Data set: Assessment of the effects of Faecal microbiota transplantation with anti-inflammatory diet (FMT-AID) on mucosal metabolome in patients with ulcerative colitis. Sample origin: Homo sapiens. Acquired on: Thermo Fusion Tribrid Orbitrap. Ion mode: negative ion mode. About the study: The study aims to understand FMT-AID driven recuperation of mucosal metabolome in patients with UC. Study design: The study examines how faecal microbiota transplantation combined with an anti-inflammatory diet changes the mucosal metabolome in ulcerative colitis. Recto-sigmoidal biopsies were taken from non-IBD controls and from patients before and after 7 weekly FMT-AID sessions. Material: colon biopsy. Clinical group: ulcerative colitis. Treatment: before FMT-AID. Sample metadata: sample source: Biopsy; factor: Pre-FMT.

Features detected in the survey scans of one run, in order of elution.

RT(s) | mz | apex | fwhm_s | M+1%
413 | 215.0926 | 1.3e4 | 32 | -
413 | 343.1989 | 1.0e4 | 30 | -
413 | 324.0040 | 8.9e3 | 44 | -
413 | 262.1280 | 8.8e3 | 34 | -
413 | 208.0544 | 8.2e3 | 105 | -
413 | 425.2406 | 8.0e3 | 11 | -
413 | 147.0662 | 8.0e3 | 18 | -
415 | 243.1715 | 2.6e4 | 9 | -
415 | 385.2458 | 2.0e4 | 9 | -
415 | 518.2987 | 2.0e4 | 9 | -
415 | 229.1195 | 1.5e4 | 12 | -
415 | 598.3214 | 1.5e4 | 9 | -
415 | 324.1567 | 1.5e4 | 7 | -
415 | 505.1944 | 9.7e3 | 16 | -
415 | 169.0506 | 9.3e3 | 36 | -
415 | 139.0399 | 8.5e3 | 144 | -
415 | 258.9602 | 8.4e3 | 14 | -
415 | 390.8744 | 8.3e3 | 37 | -
415 | 85.0293 | 7.7e3 | 52 | -
415 | 320.0626 | 7.4e3 | 55 | -
417 | 344.1829 | 4.0e4 | 14 | -
417 | 603.3191 | 2.9e4 | 9 | 52
417 | 473.2620 | 1.3e4 | 7 | -
417 | 222.9503 | 1.2e4 | 110 | -
417 | 105.0192 | 7.2e3 | 27 | -
418 | 264.0395 | 3.4e4 | 7 | -
418 | 701.3632 | 1.4e4 | 12 | -
418 | 300.1356 | 1.1e4 | 20 | -
418 | 370.0182 | 1.0e4 | 66 | -
418 | 447.1887 | 9.3e3 | 7 | -
420 | 300.0152 | 5.0e4 | 69 | -
420 | 316.1880 | 4.8e4 | 11 | -
420 | 433.1730 | 4.4e4 | 9 | -
420 | 515.2836 | 3.0e4 | 12 | -
420 | 652.2953 | 2.5e4 | 9 | -
420 | 661.8711 | 2.5e4 | 7 | 60
420 | 154.0145 | 1.8e4 | 327 | -
420 | 812.9058 | 1.6e4 | 7 | -
420 | 406.1357 | 1.3e4 | 192 | -
420 | 700.3793 | 1.1e4 | 7 | -
420 | 415.1634 | 9.8e3 | 9 | -
420 | 535.2888 | 8.3e3 | 7 | -
420 | 320.0298 | 7.7e3 | 16 | -
422 | 91.0129 | 4.9e4 | 32 | -
422 | 442.2673 | 2.1e4 | 11 | -
422 | 356.1466 | 2.0e4 | 12 | -
422 | 510.2572 | 1.7e4 | 11 | -
422 | 316.5319 | 1.5e4 | 148 | -
422 | 593.1515 | 1.4e4 | 7 | -
422 | 130.9288 | 1.1e4 | 37 | -
422 | 500.2728 | 1.1e4 | 9 | -
422 | 487.2411 | 8.9e3 | 18 | -
422 | 132.0123 | 8.5e3 | 37 | -
422 | 300.9023 | 8.1e3 | 23 | -
422 | 452.9231 | 7.4e3 | 16 | -
424 | 394.1622 | 6.8e4 | 11 | 20
424 | 524.2729 | 3.6e4 | 7 | -
424 | 784.4946 | 3.5e4 | 11 | 45
424 | 630.2634 | 3.0e4 | 11 | 30
424 | 576.2361 | 2.2e4 | 11 | 59
424 | 614.3522 | 1.4e4 | 7 | -
424 | 325.5375 | 1.3e4 | 178 | -
424 | 172.9579 | 8.8e3 | 36 | -
424 | 387.2253 | 8.1e3 | 11 | -
424 | 112.0039 | 7.1e3 | 18 | -
425 | 358.1986 | 6.0e4 | 11 | -
425 | 330.2037 | 5.2e4 | 11 | -
425 | 363.1200 | 4.0e4 | 11 | -
425 | 555.2787 | 3.0e4 | 11 | -
425 | 638.3215 | 2.9e4 | 7 | 72
425 | 275.0392 | 1.9e4 | 53 | -
425 | 547.2889 | 1.8e4 | 7 | -
425 | 241.0654 | 9.5e3 | 9 | -
425 | 190.0510 | 8.5e3 | 25 | -
425 | 418.0971 | 7.5e3 | 18 | -
425 | 139.0036 | 6.8e3 | 21 | -
427 | 615.3473 | 7.4e4 | 9 | 33
427 | 309.1070 | 4.7e4 | 9 | -
427 | 544.2779 | 3.8e4 | 12 | -
427 | 602.3159 | 2.4e4 | 9 | -
427 | 107.0501 | 1.9e4 | 21 | -
427 | 615.3000 | 1.5e4 | 7 | -
427 | 341.0448 | 1.4e4 | 9 | -
427 | 903.4224 | 1.4e4 | 9 | -
427 | 638.2954 | 1.2e4 | 7 | -
427 | 340.0076 | 8.7e3 | 37 | -
427 | 232.9319 | 7.1e3 | 16 | -
429 | 209.0456 | 9.1e4 | 12 | -
429 | 401.2408 | 6.3e4 | 9 | -
429 | 91.0057 | 3.4e4 | 11 | -
429 | 195.0299 | 2.9e4 | 12 | -
429 | 731.8326 | 2.6e4 | 14 | -
429 | 620.3057 | 2.4e4 | 9 | -
429 | 699.3234 | 2.2e4 | 7 | -
429 | 334.1775 | 1.8e4 | 9 | -
429 | 606.2533 | 1.8e4 | 7 | -
429 | 177.9570 | 1.6e4 | 187 | -
429 | 233.0067 | 1.2e4 | 14 | -
429 | 277.0332 | 8.9e3 | 7 | -
429 | 301.0185 | 8.0e3 | 27 | -
